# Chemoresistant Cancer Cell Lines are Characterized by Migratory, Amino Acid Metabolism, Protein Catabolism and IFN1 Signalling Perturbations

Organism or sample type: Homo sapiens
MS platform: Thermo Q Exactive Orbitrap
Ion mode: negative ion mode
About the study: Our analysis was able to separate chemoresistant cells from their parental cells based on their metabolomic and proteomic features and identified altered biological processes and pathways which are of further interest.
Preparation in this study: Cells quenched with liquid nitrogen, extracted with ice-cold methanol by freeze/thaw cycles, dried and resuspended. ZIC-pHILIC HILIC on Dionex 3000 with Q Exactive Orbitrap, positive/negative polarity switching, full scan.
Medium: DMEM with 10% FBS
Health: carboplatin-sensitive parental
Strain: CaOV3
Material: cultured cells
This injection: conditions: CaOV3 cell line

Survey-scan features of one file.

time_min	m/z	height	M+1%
3.36	248.0793	2.8e6	-
3.36	847.5874	2.7e6	-
3.36	766.5268	2.6e6	-
3.36	583.4929	2.1e6	-
3.36	249.1853	1.6e6	-
3.36	277.2163	1.5e6	-
3.36	1089.8470	1.5e6	-
3.38	283.3063	3.9e6	-
3.38	366.2493	1.9e6	-
3.38	842.5543	1.8e6	-
3.39	722.5985	2.1e6	-
3.39	348.2833	2.0e6	-
3.39	295.2268	1.9e6	-
3.41	375.2730	4.1e6	-
3.41	283.3233	3.0e6	-
3.41	236.6098	1.9e6	-
3.41	211.1695	1.4e6	-
3.41	420.2962	1.2e6	-
3.42	255.1962	3.8e6	-
3.42	192.1621	3.7e6	-
3.42	395.2743	3.3e6	-
3.42	258.2412	2.4e6	-
3.42	536.4355	2.4e6	-
3.42	635.4494	2.1e6	-
3.42	267.1959	1.3e6	-
3.44	239.1283	4.7e6	-
3.44	221.1543	3.1e6	-
3.44	761.5468	2.8e6	-
3.44	229.2071	1.8e6	-
3.44	483.1942	1.3e6	-
3.45	529.4458	3.9e6	-
3.45	760.5462	3.6e6	-
3.45	255.2849	3.1e6	-
3.45	236.1049	2.6e6	-
3.45	391.2880	2.0e6	-
3.45	661.5503	1.6e6	-
3.47	522.4211	2.6e6	68
3.47	558.4812	2.5e6	-
3.47	536.9370	1.9e6	-
3.47	299.2007	1.8e6	-
3.47	555.4616	1.8e6	-
3.47	388.1547	1.6e6	-
3.48	437.2470	3.3e6	-
3.48	353.0481	2.3e6	-
3.48	388.3041	2.2e6	-
3.48	96.9354	1.8e6	-
3.48	485.1910	1.5e6	-
3.50	447.2167	4.1e6	30
3.50	367.2426	2.2e6	-
3.50	301.2377	2.1e6	-
3.50	227.1895	1.8e6	-
3.51	343.1692	2.3e6	-
3.51	263.0472	1.7e6	-
3.51	331.2761	1.6e6	-
3.53	272.0714	3.7e6	-
3.53	183.1604	3.4e6	-
3.53	301.2167	2.0e6	-
3.53	191.1362	2.0e6	-
3.53	383.2800	1.8e6	-
3.53	329.2510	1.7e6	-
3.53	227.2130	1.6e6	-
3.53	407.6561	1.5e6	-
3.54	763.5582	2.2e6	-
3.54	281.0367	1.8e6	-
3.54	283.0352	1.4e6	-
3.56	371.9672	3.3e6	-
3.56	274.0694	1.8e6	-
3.56	485.3837	1.6e6	-
3.56	462.8986	1.3e6	-
3.57	241.1808	4.7e6	-
3.57	255.2775	4.1e6	-
3.57	269.1389	2.7e6	-
3.57	243.1960	2.4e6	-
3.57	261.0488	2.4e6	-
3.57	272.1236	1.5e6	-
3.57	99.0812	1.3e6	-
3.59	183.1119	3.4e6	-
3.59	361.0040	1.8e6	-
3.59	501.4150	1.7e6	-
3.59	174.0557	1.6e6	-
3.59	127.8970	1.4e6	-
3.59	366.1436	1.2e6	-
3.59	395.2432	1.1e6	-
3.60	367.0639	4.3e6	27
3.60	369.9691	3.6e6	-
3.60	696.3969	2.2e6	-
3.60	740.3680	2.0e6	-
3.60	274.1115	1.2e6	-
3.62	329.1903	3.4e6	-
3.62	731.4112	1.3e6	-
3.62	329.2367	1.2e6	-
3.62	98.9666	8.0e5	-
3.63	205.1592	3.5e6	-
3.63	731.2409	3.2e6	-
3.63	487.3458	3.0e6	-
3.63	465.0129	2.7e6	-
3.63	463.0154	2.5e6	-
3.63	427.0379	1.5e6	-
3.63	229.1800	1.3e6	-
3.65	695.3935	5.1e6	-
3.65	694.5656	1.5e6	-
3.65	213.1493	1.3e6	-
3.65	114.0381	1.3e6	-
3.65	445.2947	1.2e6	-
3.65	499.2925	1.1e6	-
3.66	424.3422	1.2e6	-
3.66	844.5677	1.2e6	-
3.66	240.9128	1.1e6	-
3.68	169.1230	4.4e6	-
3.68	337.2379	1.9e6	-
3.68	209.1540	1.4e6	-
3.68	488.3558	1.3e6	-
3.68	791.5264	1.1e6	-
3.68	376.3133	1.0e6	-
3.68	187.1336	9.6e5	-
3.68	666.5344	7.2e5	-
3.69	215.1649	1.9e6	-
3.69	487.3994	1.6e6	-
3.69	500.2773	1.5e6	-
3.69	129.0554	8.3e5	-
3.69	226.1807	7.7e5	-
3.71	667.5314	3.6e6	37
3.71	301.7672	1.9e6	-
3.71	274.8008	9.3e5	-
3.71	722.5102	8.1e5	-
3.71	474.2848	6.8e5	-
3.71	206.1626	6.2e5	-
3.72	498.2890	3.3e6	-
3.72	458.3115	2.0e6	-
3.72	283.3059	1.7e6	-
3.72	185.1177	1.1e6	-
3.72	604.3241	8.2e5	-
3.74	168.1153	1.4e6	-
3.74	685.5429	1.4e6	-
3.74	557.3276	1.2e6	-
3.74	484.3269	1.2e6	-
3.75	582.3399	3.3e6	40
3.75	478.2929	1.9e6	-
3.77	200.1415	3.2e6	22
3.77	179.0710	1.8e6	-
3.77	249.0318	1.8e6	-
3.77	390.6984	7.3e5	-
3.77	307.7618	6.6e5	-
3.78	255.2849	1.1e6	-
3.78	421.2246	6.1e5	-
3.80	185.8680	1.9e6	-
3.80	155.1074	1.4e6	-
3.80	392.6967	1.2e6	-
3.80	285.7990	1.1e6	-
3.80	98.9335	8.4e5	-
3.81	226.1634	8.3e5	-
3.81	217.9761	7.0e5	-
3.83	663.3669	3.3e6	55
3.83	708.3430	1.1e6	-
3.83	387.6930	1.1e6	-
3.83	699.2141	9.3e5	-
3.83	462.2981	6.9e5	-
3.83	197.1547	6.6e5	-
3.84	381.6988	2.1e6	-
3.84	187.8660	2.0e6	-
3.84	490.5952	1.2e6	-
3.84	171.0594	1.0e6	-
3.84	521.9201	1.0e6	-
3.84	434.9838	9.7e5	-
3.84	555.3120	7.2e5	-
3.84	283.8006	7.0e5	-
3.86	413.0230	1.3e6	-
3.86	492.5935	1.3e6	-
3.86	417.0724	1.0e6	-
3.86	201.0224	9.6e5	-
3.86	470.6306	7.7e5	-
3.86	165.0405	5.7e5	-
3.87	713.5739	1.8e6	62
3.87	476.6257	1.1e6	-
3.87	822.5753	8.1e5	-
3.87	209.8274	7.1e5	-
3.87	116.9343	6.1e5	-
3.87	277.1808	5.9e5	-
3.89	430.9888	4.7e6	25
3.89	385.6946	2.7e6	-
3.89	472.6293	1.8e6	-
3.89	519.9212	8.2e5	-
3.90	292.7665	5.0e6	-
3.90	474.6271	1.9e6	-
3.90	369.0672	1.0e6	-
3.90	693.4015	1.0e6	-
3.90	563.5602	9.2e5	-
3.90	230.9961	9.1e5	-
3.90	561.5612	6.5e5	-
3.92	383.6973	3.9e6	-
3.92	117.0343	1.1e6	-
3.93	556.3242	3.6e6	-
3.93	554.3079	2.4e6	-
3.93	794.5480	1.1e6	-
3.93	276.7992	1.0e6	-
3.95	207.8297	5.0e6	-
3.95	432.2951	2.7e6	-
3.96	567.4430	3.5e6	-
4.01	236.7595	2.3e6	-
4.01	118.8967	1.7e6	-
